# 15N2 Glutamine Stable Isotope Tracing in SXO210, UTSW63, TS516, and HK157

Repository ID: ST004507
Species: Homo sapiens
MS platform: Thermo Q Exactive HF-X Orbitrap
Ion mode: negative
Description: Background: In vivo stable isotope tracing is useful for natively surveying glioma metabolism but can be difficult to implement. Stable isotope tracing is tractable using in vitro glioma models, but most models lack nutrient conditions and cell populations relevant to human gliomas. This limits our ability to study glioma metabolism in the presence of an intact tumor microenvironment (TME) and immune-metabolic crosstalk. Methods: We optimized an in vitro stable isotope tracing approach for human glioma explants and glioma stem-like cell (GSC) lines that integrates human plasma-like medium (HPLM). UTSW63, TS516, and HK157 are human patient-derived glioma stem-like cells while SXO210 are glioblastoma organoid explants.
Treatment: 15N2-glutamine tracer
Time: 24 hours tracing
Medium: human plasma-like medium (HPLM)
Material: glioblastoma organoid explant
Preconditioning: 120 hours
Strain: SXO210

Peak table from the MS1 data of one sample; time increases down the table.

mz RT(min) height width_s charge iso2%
94.030 7.28 4.3e4 16 - -
257.019 7.28 4.3e4 14 - -
99.006 7.30 6.3e5 143 - -
102.056 7.30 1.1e5 29 - -
196.983 7.30 8.1e4 32 - -
141.013 7.30 6.9e4 21 - -
79.957 7.30 6.3e4 12 - -
110.036 7.30 4.3e4 22 - -
142.996 7.32 1.3e5 99 - -
183.974 7.32 1.0e5 42 - -
121.054 7.32 8.2e4 24 - -
141.049 7.32 8.1e4 30 - -
313.931 7.32 6.6e4 13 - -
124.004 7.32 6.3e4 8 - -
212.835 7.32 5.0e4 24 - -
165.056 7.32 4.4e4 16 - -
120.057 7.34 5.4e4 20 - -
416.022 7.34 4.2e4 35 - -
152.002 7.36 5.6e5 9 - -
132.030 7.36 3.5e5 9 - -
127.076 7.36 2.8e5 10 - -
141.019 7.36 1.4e5 8 - -
155.005 7.36 1.3e5 7 - -
176.826 7.36 8.7e4 9 - -
173.957 7.37 5.6e5 29 - -
192.051 7.37 9.9e4 9 - -
164.039 7.37 9.0e4 7 - -
124.004 7.37 8.0e4 9 - -
137.996 7.37 7.3e4 19 - -
362.906 7.37 5.7e4 14 - -
276.943 7.37 4.8e4 7 - -
244.119 7.37 4.7e4 12 - -
280.903 7.37 4.7e4 7 - -
71.014 7.39 1.1e5 19 - -
233.978 7.39 9.4e4 22 - -
242.052 7.39 6.2e4 13 - -
141.021 7.39 6.2e4 8 - -
199.097 7.39 4.4e4 30 - -
116.928 7.41 1.3e5 68 - -
225.210 7.41 1.1e5 8 - -
